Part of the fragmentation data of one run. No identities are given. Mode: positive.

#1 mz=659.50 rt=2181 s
296.73:16 398.84:22 435.00:7 475.00:4 532.88:13 539.35:8 542.18:4 559.19:3 561.57:7 590.83:9 595.72:6 598.67:7 613.32:8 629.55:4 642.25:4 659.44:100

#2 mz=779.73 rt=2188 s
245.84:3 400.92:5 457.35:2 459.36:5 477.37:10 531.22:5 540.12:2 543.01:7 580.82:3 586.01:4 603.51:1 652.19:4 661.07:1 680.17:5 709.82:5 710.90:14 714.87:1 721.25:1 743.25:8 749.17:1 752.35:11 760.48:3 762.57:6 779.36:100

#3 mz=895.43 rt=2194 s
378.29:50 387.13:35 434.29:18 625.37:30 627.23:14 632.35:56 651.54:76 739.58:64 767.51:51 796.92:32 808.51:50 809.35:15 812.30:15 826.03:25 826.93:69 836.13:60 837.31:20 838.16:56 843.71:21 849.45:24 850.53:47 853.46:30 857.92:34 859.68:33 867.03:51 867.99:19 871.58:24 873.28:60 874.95:22 876.04:53 877.03:78 878.41:27 879.54:26 882.15:20 895.15:88 895.81:100

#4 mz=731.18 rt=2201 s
295.29:9 322.90:6 331.30:15 360.22:2 378.05:17 463.56:16 468.65:23 475.29:9 493.09:8 499.98:28 512.30:28 542.05:15 546.66:25 594.50:4 616.37:17 617.44:18 659.44:23 663.21:70 694.43:13 695.49:26 712.55:100 713.35:18 725.68:7 731.45:62

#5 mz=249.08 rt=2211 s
96.53:5 106.94:4 108.77:3 112.84:7 120.89:11 124.77:7 133.20:5 135.13:4 137.02:19 138.97:6 140.79:9 147.30:4 151.00:4 153.05:14 161.12:8 163.05:6 164.33:14 165.27:5 173.03:4 174.06:6 175.07:58 176.42:5 177.18:14 178.89:11 180.86:14 183.12:7 187.10:20 188.88:20 193.05:17 203.01:18 204.95:87 207.06:14 229.94:3 231.05:100 234.11:4 249.06:7

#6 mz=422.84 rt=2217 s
173.37:11 179.15:9 185.02:19 189.93:18 204.73:9 255.76:8 279.10:24 281.90:51 286.94:2 295.68:18 305.32:14 306.05:53 307.27:22 313.19:16 354.45:38 364.34:8 367.83:19 372.72:40 376.90:34 386.29:5 390.31:27 394.17:32 403.75:49 405.41:100 410.91:26 418.98:16 419.90:15

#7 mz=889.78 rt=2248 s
269.90:10 491.03:26 516.23:15 535.07:32 601.13:10 608.11:13 610.02:23 633.75:13 657.92:11 683.24:34 685.17:27 689.09:9 695.09:36 709.45:28 730.37:9 756.54:23 761.54:12 763.12:18 777.70:11 779.40:22 804.13:24 805.19:26 819.02:21 821.13:27 822.31:33 826.71:25 830.17:8 836.82:21 839.77:24 843.28:19 852.14:30 855.52:12 857.28:17 870.60:29 872.80:13 890.17:100

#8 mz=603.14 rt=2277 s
247.05:2 252.79:2 253.82:3 256.73:2 265.13:3 290.20:3 318.26:1 320.59:5 329.94:2 353.12:1 360.76:1 365.12:2 398.87:5 419.37:3 469.28:1 492.96:1 493.94:5 495.07:1 513.06:1 517.43:2 529.16:1 531.43:10 535.24:14 552.91:2 554.64:3 559.31:1 561.47:3 566.49:6 569.82:9 570.98:5 574.19:4 582.86:2 584.11:9 585.14:4 603.45:100

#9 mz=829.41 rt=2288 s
291.05:7 436.48:9 437.27:100 446.20:3 454.85:6 459.03:3 469.87:2 475.15:4 476.32:11 477.56:51 483.13:3 573.03:4 605.51:5 632.23:11 770.37:5 791.33:7 792.36:6 800.11:7 800.99:9 811.52:4 829.50:16

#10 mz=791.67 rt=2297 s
336.34:1 385.11:2 477.24:5 503.43:1 509.32:1 535.30:7 547.26:1 557.64:1 613.48:1 619.83:2 624.39:2 628.58:1 646.02:1 697.08:1 719.72:1 723.38:1 733.27:1 740.80:1 743.40:1 745.52:2 746.76:1 747.36:2 749.32:1 755.58:1 756.24:1 772.48:2 773.51:20 774.56:11 791.57:100

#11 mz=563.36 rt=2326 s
184.91:5 204.75:5 250.87:4 252.19:22 253.04:100 254.03:4 257.93:13 264.17:2 270.92:23 369.18:19 370.03:2 455.15:31 456.08:16 476.35:7 477.25:18 478.28:3 520.46:2 525.84:2 563.25:86

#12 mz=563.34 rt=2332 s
166.11:2 183.19:2 183.99:4 185.12:8 253.06:31 271.02:12 369.05:20 369.86:2 379.13:100 380.13:5 455.12:17 456.46:12 477.20:28 478.48:7 546.36:5 547.17:4 563.11:34

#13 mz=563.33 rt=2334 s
184.81:11 203.06:6 253.01:2 270.26:2 271.08:8 293.10:4 294.17:3 369.19:10 370.20:8 377.93:3 379.10:100 379.97:9 406.43:4 455.01:29 456.21:10 477.15:20 563.25:31

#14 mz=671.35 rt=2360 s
252.97:3 293.07:3 333.16:13 401.11:100 542.68:7 563.29:15 585.17:17 586.19:3 670.97:71

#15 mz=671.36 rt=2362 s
252.85:3 293.19:2 298.97:2 332.96:5 401.16:100 563.32:15 585.38:8 671.28:15

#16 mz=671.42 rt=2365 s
401.13:100 402.01:3 487.10:2 563.25:17 592.83:3 628.41:4 671.51:15

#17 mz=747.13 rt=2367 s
319.69:6 353.00:7 373.99:4 412.95:9 452.77:6 454.55:9 455.86:14 458.54:5 468.21:10 476.11:8 478.44:10 480.36:4 488.81:4 494.49:48 516.92:20 576.28:6 579.42:11 580.49:11 591.62:5 611.22:5 616.73:5 647.27:100 673.09:4 685.02:13 686.57:5 689.88:26 702.53:4 703.64:24 710.81:19 718.10:13 719.09:12 728.06:12 728.78:21 731.13:7 731.75:5 742.44:7

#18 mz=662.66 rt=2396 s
246.94:12 320.83:10 329.10:6 349.01:27 354.11:5 366.07:31 372.70:20 407.35:32 408.36:7 445.33:7 461.88:5 477.41:12 491.20:8 517.61:48 532.32:9 550.26:8 587.54:6 590.39:10 591.60:4 604.32:7 615.95:9 619.81:12 624.22:10 626.88:6 627.56:6 630.32:3 633.07:19 634.38:3 644.04:4 644.83:6 651.59:26 662.81:100

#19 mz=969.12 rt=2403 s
531.37:6 734.30:42 894.28:24 950.46:4 967.56:31 968.76:100

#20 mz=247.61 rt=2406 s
108.85:18 121.34:28 135.77:33 173.59:14 174.86:12 175.69:45 180.46:9 192.12:14 203.12:47 205.83:12 211.21:92 219.04:40 220.19:37 221.78:36 224.72:95 226.05:56 228.53:24 231.43:55 236.90:76 237.68:23 244.31:13 247.45:100

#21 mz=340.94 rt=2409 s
129.05:90 163.34:23 209.53:18 232.58:24 242.14:80 247.85:9 267.34:30 296.67:5 310.92:13 312.49:52 313.19:17 317.46:50 323.66:48 325.02:100 330.73:16

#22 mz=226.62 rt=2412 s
68.86:4 99.88:4 117.37:6 129.14:3 154.28:10 156.99:7 165.81:2 171.02:7 188.51:11 192.89:2 196.48:6 200.60:3 201.64:10 202.79:17 203.74:22 204.73:2 208.39:60 209.58:8 213.01:12 219.63:11 220.70:70 221.61:15 226.62:100

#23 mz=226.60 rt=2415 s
68.76:5 95.86:6 145.10:3 152.94:5 178.07:5 182.73:4 187.80:3 195.26:6 202.60:7 204.72:14 208.59:52 210.07:18 216.87:8 218.98:5 220.72:30 222.12:18 226.50:100

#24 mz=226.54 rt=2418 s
156.82:11 170.25:7 171.17:42 173.29:5 181.28:21 182.10:23 185.14:54 188.91:6 191.93:25 199.23:15 202.64:17 208.73:100 219.69:41 220.67:65 223.83:8 225.02:56 226.74:83

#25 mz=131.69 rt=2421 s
110.64:13 112.94:5 114.06:100 129.11:10 131.78:73

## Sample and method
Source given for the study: lichen-associated bacterial communities
Instrument: Ion trap LC/MS Thermo
Preparation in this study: Bacterial extracts analysed by LC-MS on a Thermo ion trap instrument in positive ionisation mode.
Method: positive mode, ion trap LC-MS
Data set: lichen-associated bacterial communities extracts positive mode
